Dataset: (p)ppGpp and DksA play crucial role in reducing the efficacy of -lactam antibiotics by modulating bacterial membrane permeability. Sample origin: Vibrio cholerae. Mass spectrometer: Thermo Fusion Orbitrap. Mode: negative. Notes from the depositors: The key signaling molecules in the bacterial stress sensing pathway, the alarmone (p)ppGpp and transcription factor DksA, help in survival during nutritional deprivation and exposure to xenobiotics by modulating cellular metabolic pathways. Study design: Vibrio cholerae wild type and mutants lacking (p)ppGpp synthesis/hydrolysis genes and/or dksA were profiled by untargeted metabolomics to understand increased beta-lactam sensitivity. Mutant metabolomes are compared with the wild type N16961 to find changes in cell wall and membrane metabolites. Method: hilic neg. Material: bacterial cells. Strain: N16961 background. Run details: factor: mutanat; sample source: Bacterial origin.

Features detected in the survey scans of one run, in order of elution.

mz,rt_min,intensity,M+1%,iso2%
183.103,15.65,6.2e3,-,-
157.994,15.68,5.1e4,-,-
248.869,15.68,5.6e3,-,-
115.040,15.71,4.1e4,-,-
129.056,15.71,3.8e4,-,-
157.087,15.71,3.7e4,-,-
394.878,15.71,9.0e3,-,-
280.927,15.71,5.1e3,-,-
164.035,15.71,5.1e3,-,-
238.801,15.73,5.8e3,-,-
110.899,15.76,3.9e4,-,-
87.020,15.79,6.4e3,-,-
88.004,15.82,8.5e3,-,-
157.995,15.88,4.3e4,-,-
127.001,15.88,3.4e4,-,-
98.025,15.91,3.6e4,-,-
134.047,15.91,3.5e4,-,-
115.076,15.91,2.3e4,-,-
123.020,15.91,6.0e3,-,-
222.968,15.94,1.1e4,-,-
116.972,16.00,4.9e4,-,-
215.010,16.00,7.9e3,-,-
101.024,16.03,5.4e4,-,-
143.978,16.03,5.6e3,-,-
157.087,16.09,3.7e4,-,-
123.028,16.09,5.6e3,-,-
129.056,16.14,4.0e4,-,-
203.023,16.14,1.0e4,-,-
114.056,16.17,4.9e3,-,-
101.024,16.20,5.0e4,-,-
127.001,16.20,3.5e4,-,-
532.842,16.20,4.8e3,-,-
664.765,16.32,5.0e3,-,-
604.725,16.32,4.8e3,-,-
360.823,16.34,1.1e4,-,-
180.840,16.34,6.0e3,-,-
116.972,16.40,5.3e4,-,-
202.987,16.40,1.3e4,-,-
145.050,16.40,6.8e3,-,-
98.967,16.43,5.0e4,-,-
129.056,16.43,4.1e4,-,-
127.001,16.46,3.8e4,-,-
241.181,16.46,5.4e3,-,-
296.919,16.49,6.8e3,-,-
144.066,16.49,6.0e3,-,-
231.006,16.49,4.9e3,-,-
468.810,16.52,9.4e3,-,-
194.956,16.52,7.2e3,-,-
506.805,16.52,5.6e3,-,-
648.791,16.52,5.0e3,-,-
388.913,16.54,6.8e3,-,-
180.088,16.54,6.0e3,-,-
336.778,16.54,5.2e3,-,-
518.698,16.54,4.8e3,-,-
141.030,16.66,5.3e3,-,-
223.020,16.66,4.9e3,-,-
278.987,16.72,5.0e3,-,-
98.967,16.75,4.8e4,-,-
348.786,16.75,5.8e3,-,-
116.972,16.78,5.0e4,-,-
176.981,16.78,6.8e3,-,-
232.837,16.81,4.9e3,-,-
105.019,16.83,2.8e4,-,-
187.010,16.83,7.4e3,-,-
330.880,16.83,7.4e3,-,-
148.061,16.86,8.0e3,-,-
172.106,16.86,5.1e3,-,-
143.071,16.89,3.8e4,-,-
141.056,16.89,5.8e3,-,-
120.928,16.89,5.6e3,-,-
270.216,16.89,5.0e3,-,-
234.976,16.92,1.3e4,-,-
129.056,16.95,4.3e4,7,-
134.047,16.98,3.4e4,-,-
105.019,16.98,2.7e4,-,-
444.823,16.98,5.6e3,-,-
94.030,16.98,5.1e3,-,-
208.994,16.98,5.0e3,-,-
392.880,17.01,2.9e4,-,-
179.038,17.01,2.1e4,-,-
116.972,17.04,5.5e4,-,-
566.770,17.04,6.0e3,-,-
352.997,17.07,4.8e3,-,-
192.959,17.10,1.5e4,-,-
402.756,17.10,5.3e3,-,-
98.025,17.13,3.7e4,-,-
412.957,17.13,7.7e3,-,-
169.087,17.13,6.3e3,-,-
152.046,17.13,5.1e3,-,-
426.878,17.13,4.8e3,-,-
136.040,17.16,8.1e3,-,-
458.909,17.16,5.4e3,-,-
135.031,17.16,5.0e3,-,-
115.040,17.18,4.3e4,-,-
150.948,17.18,6.0e3,-,-
428.857,17.18,5.1e3,-,-
282.252,17.21,5.1e3,-,-
116.972,17.24,5.0e4,-,-
105.019,17.24,2.9e4,-,-
171.066,17.24,7.1e3,-,-
98.967,17.27,4.8e4,-,-
127.001,17.33,3.3e4,-,-
115.076,17.33,2.3e4,-,-
299.003,17.36,7.2e3,-,-
116.972,17.39,5.4e4,-,-
157.087,17.39,3.5e4,-,-
157.051,17.39,5.2e3,-,-
101.024,17.42,5.4e4,-,-
272.913,17.42,5.3e3,-,-
143.071,17.48,3.9e4,-,-
141.092,17.48,5.3e3,-,-
112.004,17.48,4.8e3,-,-
98.025,17.50,4.0e4,-,-
100.004,17.50,1.0e4,-,-
132.982,17.53,1.2e4,-,-
127.040,17.53,7.0e3,-,-
115.040,17.56,4.1e4,-,-
624.746,17.56,5.6e3,-,-
180.840,17.56,5.5e3,-,-
114.019,17.59,1.7e4,-,-
94.030,17.59,5.2e3,-,-
604.783,17.59,5.0e3,-,-
116.035,17.62,1.6e4,-,-
254.891,17.65,4.8e3,-,-
492.855,17.68,5.0e3,-,-
129.056,17.71,3.5e4,11,-
384.867,17.71,1.7e4,-,-
110.899,17.74,4.1e4,-,-
322.744,17.80,5.2e3,-,-
199.134,17.83,1.1e4,-,-
211.134,17.86,5.1e3,-,-
98.967,17.91,4.7e4,-,-
328.901,17.94,1.1e4,-,-
240.916,17.94,8.6e3,-,-
127.015,18.00,7.9e3,-,-
136.941,18.00,6.2e3,-,-
134.047,18.03,3.5e4,-,-
220.147,18.03,3.1e4,19,-
173.082,18.03,5.4e3,-,-
131.071,18.21,1.1e4,-,-
98.967,18.24,4.7e4,-,-
134.047,18.24,3.6e4,-,-
143.071,18.24,3.6e4,-,-
101.024,18.26,5.4e4,-,-
74.025,18.26,1.3e4,-,-
230.923,18.26,8.1e3,-,-
98.025,18.29,3.8e4,-,-
83.025,18.29,3.2e4,-,-
72.993,18.29,1.6e4,-,-
218.006,18.29,1.0e4,-,-
640.720,18.29,5.5e3,-,-
116.972,18.32,4.7e4,-,-
127.001,18.32,3.4e4,-,-
486.890,18.32,5.6e3,-,-
72.009,18.32,5.3e3,-,-
98.967,18.38,4.6e4,-,-
84.009,18.38,2.0e4,-,-
85.004,18.38,1.2e4,-,-
116.972,18.41,4.6e4,-,-
290.936,18.41,6.6e3,-,-
147.030,18.41,5.4e3,-,-
312.933,18.47,6.5e3,-,-
330.898,18.47,5.8e3,-,-
129.056,18.50,4.3e4,-,-
157.087,18.53,4.2e4,-,-
117.019,18.53,2.0e4,-,-
426.801,18.56,4.9e3,-,-
202.026,18.58,9.0e3,-,-
99.009,18.61,7.6e3,-,-
176.936,18.61,5.4e3,-,-
408.912,18.64,1.4e4,-,-
103.003,18.64,6.9e3,-,-
101.024,18.67,5.5e4,-,-
127.001,18.70,3.6e4,-,-
116.972,18.73,4.5e4,-,-
105.019,18.75,3.0e4,-,-
83.025,18.75,2.7e4,-,-
123.009,18.75,6.0e3,-,-
264.961,18.78,1.7e4,-,-
352.945,18.78,1.0e4,-,-
173.118,18.78,6.0e3,-,-
116.972,18.81,5.3e4,-,-
115.040,18.81,4.4e4,-,-
184.994,18.81,5.9e3,-,-
534.848,18.84,5.5e3,-,-
412.826,18.84,4.9e3,-,-
143.071,18.90,4.2e4,-,-
622.749,18.93,5.2e3,-,-
98.967,18.96,4.8e4,-,-
172.958,18.96,3.1e4,-,-
91.003,18.96,1.6e4,-,-
310.935,19.02,2.4e4,-,-
132.020,19.02,5.0e3,-,-
129.056,19.05,4.5e4,-,-
286.890,19.05,2.2e4,-,-
228.008,19.05,6.7e3,-,-
288.887,19.08,1.1e4,-,-
98.967,19.11,4.7e4,-,-
127.001,19.11,3.5e4,-,-
172.106,19.11,5.1e3,-,-
